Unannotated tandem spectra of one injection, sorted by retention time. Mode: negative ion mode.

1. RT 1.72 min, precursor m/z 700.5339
          m/z    norm. int.
---------------------------
     115.0420            39
     253.2199           116
     255.2340           116
     281.2476           194
     375.0366            78
     417.2344            39
     423.4136            39
     432.9825            39
     668.3602            39
     700.5274           999

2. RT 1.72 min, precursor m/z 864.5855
          m/z    norm. int.
---------------------------
     253.2132            87
     281.2335            87
     281.2523            87
     327.2303           174
     700.4977           174
     700.5349           261
     701.5394           261
     790.5480           999
     791.5478           174
     864.5745           174

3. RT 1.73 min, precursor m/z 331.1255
          m/z    norm. int.
---------------------------
      61.9873           999
      99.0554           500
     109.0763           500
     115.0329           500
     117.0323           500
     129.0568           500
     137.0695           500
     146.0612           500
     174.0636           999
     179.0316           999

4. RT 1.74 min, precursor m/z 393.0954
          m/z    norm. int.
---------------------------
      59.0157           999
      74.0036           666
      78.9164           333
     115.0389           666
     116.9305           333
     129.0505           333
     192.0465           999
     241.0735           999
     255.2407           666
     271.0717           999

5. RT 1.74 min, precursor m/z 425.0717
          m/z    norm. int.
---------------------------
      61.9884           200
      92.9326           400
     114.0359           200
     115.0359           400
     129.0600           999
     169.0960           200
     174.0005           400
     174.0525           200
     217.9915           599
     287.1409           400

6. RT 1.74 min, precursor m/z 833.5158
          m/z    norm. int.
---------------------------
      61.9873           250
     129.0441           250
     129.0600           250
     269.2380           250
     281.2357           500
     303.2444           250
     747.4943           500
     759.5749           999
     774.0493           500
     833.5279           999

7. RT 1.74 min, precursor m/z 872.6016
          m/z    norm. int.
---------------------------
     115.0419           999
     129.0553           113
     141.0177           338
     506.9240           113
     790.5397           226
     790.5792           226
     798.5999           564
     798.6198           451
     833.4914           226
     833.5279           338

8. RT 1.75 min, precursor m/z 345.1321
          m/z    norm. int.
---------------------------
      43.0018           666
      59.0125           999
      80.9667           666
     150.0534           666
     194.0594           666
     222.2652           999
     222.9529           666
     224.7693           666
     235.1435           666
     267.1715           666

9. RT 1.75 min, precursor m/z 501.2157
          m/z    norm. int.
---------------------------
      92.9285            12
      96.9591            47
     115.0389            23
     129.0521            23
     192.0465            58
     193.0018            12
     194.0594            12
     375.0120            23
     391.0019            23
     501.2140           999

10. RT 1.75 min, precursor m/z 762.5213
          m/z    norm. int.
---------------------------
     253.2243            59
     255.2317            89
     281.2593            59
     283.2564            59
     327.2225           581
     375.0147            89
     501.2140           118
     688.4961           215
     688.5551           999
     689.5583            89

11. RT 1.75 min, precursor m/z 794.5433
          m/z    norm. int.
---------------------------
      61.9873            68
     255.2407            45
     281.2451            91
     305.2493            68
     688.5551            91
     742.5314           159
     744.5507           999
     745.5440           145
     762.4666            91
     762.4783            91

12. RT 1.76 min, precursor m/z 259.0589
          m/z    norm. int.
---------------------------
      41.9978           500
      80.9136           999
      94.9838           999
     115.0314           500
     130.0629           500
     199.1702           500

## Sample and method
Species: Homo sapiens
MS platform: ABI Sciex 6600 TripleTOF
Genotype: circLARP2 knockout
Material: Cultured cells
Strain: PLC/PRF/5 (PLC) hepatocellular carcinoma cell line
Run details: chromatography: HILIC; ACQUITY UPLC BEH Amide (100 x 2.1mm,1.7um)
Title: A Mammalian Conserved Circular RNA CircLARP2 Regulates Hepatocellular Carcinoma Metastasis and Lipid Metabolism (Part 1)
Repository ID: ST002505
